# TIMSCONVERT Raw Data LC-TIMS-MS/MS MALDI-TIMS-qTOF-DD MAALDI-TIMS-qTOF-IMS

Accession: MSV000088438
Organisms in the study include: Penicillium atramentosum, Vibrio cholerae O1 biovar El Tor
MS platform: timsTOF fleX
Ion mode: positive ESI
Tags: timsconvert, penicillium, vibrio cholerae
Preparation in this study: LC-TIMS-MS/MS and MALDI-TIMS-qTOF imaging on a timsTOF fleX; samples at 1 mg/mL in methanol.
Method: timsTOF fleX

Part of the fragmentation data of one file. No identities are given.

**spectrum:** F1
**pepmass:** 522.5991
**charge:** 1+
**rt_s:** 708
521.784 = 2, 522.210 = 2, 522.564 = 1, 522.593 = 32
522.597 = 92, 522.600 = 100, 522.604 = 83, 522.633 = 3
522.647 = 3, 522.756 = 2, 523.059 = 1

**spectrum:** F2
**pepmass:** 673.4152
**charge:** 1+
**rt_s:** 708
105.070 = 72, 105.072 = 100, 105.074 = 28, 121.071 = 23
165.094 = 23, 215.132 = 24, 381.979 = 25, 478.578 = 23
551.318 = 25, 622.883 = 25, 655.380 = 25, 671.899 = 26
673.412 = 70, 673.420 = 34

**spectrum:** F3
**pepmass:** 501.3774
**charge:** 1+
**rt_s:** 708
98.106 = 24, 102.092 = 74, 102.093 = 22, 102.128 = 25
195.124 = 32, 201.091 = 20, 360.333 = 21, 367.189 = 20
405.373 = 25, 444.292 = 26, 501.373 = 95, 501.376 = 100
501.380 = 36, 501.384 = 64

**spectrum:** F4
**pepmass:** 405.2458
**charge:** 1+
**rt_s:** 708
103.057 = 6, 119.088 = 15, 120.094 = 7, 167.086 = 4
194.099 = 5, 195.111 = 4, 196.114 = 18, 330.213 = 4
365.357 = 3, 390.220 = 29, 390.226 = 28, 391.226 = 18
392.233 = 3, 405.246 = 100

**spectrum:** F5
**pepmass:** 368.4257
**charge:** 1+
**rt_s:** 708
366.914 = 1, 368.429 = 100

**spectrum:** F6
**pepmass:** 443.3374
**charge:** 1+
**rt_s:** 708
98.986 = 9, 100.920 = 14, 125.001 = 9, 157.144 = 9
217.044 = 13, 299.165 = 8, 299.168 = 13, 385.183 = 12
396.256 = 11, 399.253 = 19, 399.256 = 12, 443.334 = 100
443.337 = 40, 443.340 = 52

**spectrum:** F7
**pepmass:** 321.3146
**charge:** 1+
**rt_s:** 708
95.082 = 35, 95.085 = 54, 99.082 = 34, 109.101 = 26
109.103 = 34, 135.116 = 26, 135.127 = 51, 155.145 = 27
181.197 = 36, 303.304 = 30, 303.309 = 37, 321.312 = 39
321.314 = 47, 321.317 = 100

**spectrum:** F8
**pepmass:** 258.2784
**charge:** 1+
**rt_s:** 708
142.162 = 20, 240.266 = 39, 258.279 = 100

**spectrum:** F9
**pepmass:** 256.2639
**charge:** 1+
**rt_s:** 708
255.248 = 10, 256.264 = 43, 256.266 = 100, 256.269 = 16
256.322 = 4

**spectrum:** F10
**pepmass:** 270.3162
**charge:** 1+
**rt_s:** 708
102.128 = 1, 186.226 = 1, 186.228 = 1, 270.317 = 66
270.319 = 100

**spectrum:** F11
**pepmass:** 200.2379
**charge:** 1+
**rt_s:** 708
116.144 = 3, 116.146 = 8, 116.147 = 1, 200.238 = 55
200.241 = 100

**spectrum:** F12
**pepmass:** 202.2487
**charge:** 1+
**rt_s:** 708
116.144 = 32, 202.245 = 100, 202.247 = 75

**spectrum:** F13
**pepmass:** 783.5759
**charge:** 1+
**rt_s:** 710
129.069 = 3, 171.008 = 2, 393.301 = 100, 394.298 = 14
394.305 = 13, 395.309 = 2, 413.267 = 25, 414.273 = 14
783.580 = 4

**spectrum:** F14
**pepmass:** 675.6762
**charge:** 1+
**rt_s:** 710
95.084 = 16, 97.104 = 29, 100.082 = 15, 111.079 = 20
111.083 = 22, 114.091 = 20, 114.092 = 16, 123.119 = 15
128.106 = 14, 149.134 = 31, 338.343 = 100, 338.346 = 99
338.349 = 24, 339.347 = 39

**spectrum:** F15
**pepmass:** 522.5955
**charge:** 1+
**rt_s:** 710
270.319 = 5, 522.590 = 25, 522.593 = 20, 522.597 = 40
522.600 = 100

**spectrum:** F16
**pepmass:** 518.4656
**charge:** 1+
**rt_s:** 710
102.090 = 7, 102.093 = 8, 107.049 = 8, 128.146 = 11
130.159 = 26, 130.161 = 100, 130.163 = 59, 130.164 = 13
393.304 = 11, 518.458 = 16, 518.461 = 8, 518.465 = 36
518.469 = 32, 518.472 = 18

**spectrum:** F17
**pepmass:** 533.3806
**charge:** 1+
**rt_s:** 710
121.066 = 17, 179.122 = 10, 327.219 = 11, 393.307 = 8
435.368 = 18, 435.377 = 14, 492.257 = 11, 501.387 = 13
517.361 = 9, 531.390 = 12, 531.394 = 10, 533.381 = 100
533.385 = 40, 533.388 = 35

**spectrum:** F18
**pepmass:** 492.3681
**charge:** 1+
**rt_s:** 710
97.065 = 6, 102.092 = 81, 102.093 = 100, 102.095 = 24
102.128 = 6, 102.130 = 4, 121.102 = 5, 149.024 = 5
149.046 = 4, 177.129 = 4, 189.092 = 4, 392.293 = 4
424.314 = 4, 438.377 = 5

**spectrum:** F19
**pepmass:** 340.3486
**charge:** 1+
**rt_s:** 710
95.085 = 77, 95.087 = 66, 97.065 = 72, 97.104 = 60
101.080 = 48, 111.118 = 63, 136.121 = 46, 304.303 = 66
304.314 = 94, 305.316 = 52, 322.321 = 72, 322.324 = 69
322.326 = 85, 340.349 = 100

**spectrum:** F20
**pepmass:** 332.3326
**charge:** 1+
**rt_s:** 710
119.088 = 7, 240.270 = 6, 240.273 = 14, 332.330 = 17
332.333 = 100, 332.336 = 93

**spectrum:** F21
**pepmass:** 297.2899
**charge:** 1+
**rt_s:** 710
111.053 = 11, 186.226 = 55, 237.260 = 46, 256.266 = 69
256.269 = 77, 257.274 = 67, 297.287 = 84, 297.290 = 84
297.293 = 100

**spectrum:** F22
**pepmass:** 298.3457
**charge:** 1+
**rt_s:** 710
97.102 = 4, 116.110 = 5, 128.146 = 6, 186.230 = 5
239.240 = 3, 254.287 = 5, 256.264 = 4, 281.259 = 5
298.348 = 100

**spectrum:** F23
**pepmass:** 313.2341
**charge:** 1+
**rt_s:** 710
101.061 = 15, 131.049 = 11, 131.066 = 15, 149.073 = 10
249.189 = 12, 249.232 = 9, 285.131 = 3, 294.268 = 12
313.233 = 21, 313.236 = 100

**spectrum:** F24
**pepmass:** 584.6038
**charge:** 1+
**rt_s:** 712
268.304 = 8, 297.328 = 8, 492.552 = 10, 582.598 = 5
584.606 = 26, 584.610 = 100

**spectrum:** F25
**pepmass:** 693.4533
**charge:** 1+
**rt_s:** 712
139.074 = 8, 171.105 = 13, 171.120 = 8, 211.093 = 9
424.213 = 10, 493.275 = 9, 509.309 = 10, 579.387 = 12
691.368 = 9, 693.443 = 13, 693.447 = 16, 693.451 = 41
693.456 = 100, 693.460 = 81

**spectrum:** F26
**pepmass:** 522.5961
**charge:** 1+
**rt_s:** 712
522.575 = 8, 522.597 = 23, 522.600 = 100, 522.604 = 81
522.622 = 13, 522.629 = 5

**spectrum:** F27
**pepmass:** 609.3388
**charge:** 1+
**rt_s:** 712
331.153 = 4, 421.065 = 2, 539.090 = 2, 575.248 = 3
607.327 = 1, 609.335 = 17, 609.339 = 47, 609.342 = 100

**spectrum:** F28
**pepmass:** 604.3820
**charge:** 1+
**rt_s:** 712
121.068 = 51, 163.076 = 58, 163.078 = 63, 177.127 = 26
177.129 = 100, 177.132 = 95, 177.136 = 25, 263.165 = 23
263.170 = 33, 531.296 = 28, 531.299 = 58, 604.383 = 86
604.387 = 88, 604.391 = 68

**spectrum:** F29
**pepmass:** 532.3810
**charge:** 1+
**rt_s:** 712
100.112 = 16, 120.960 = 20, 271.229 = 18, 278.225 = 18
286.101 = 19, 367.229 = 16, 384.278 = 17, 435.368 = 28
515.325 = 22, 515.354 = 26, 515.361 = 38, 515.365 = 24
532.378 = 20, 532.385 = 100

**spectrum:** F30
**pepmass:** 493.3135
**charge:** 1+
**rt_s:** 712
112.052 = 16, 335.228 = 16, 457.175 = 21, 475.220 = 13
477.265 = 8, 493.310 = 100, 493.313 = 21, 493.317 = 58
493.320 = 50
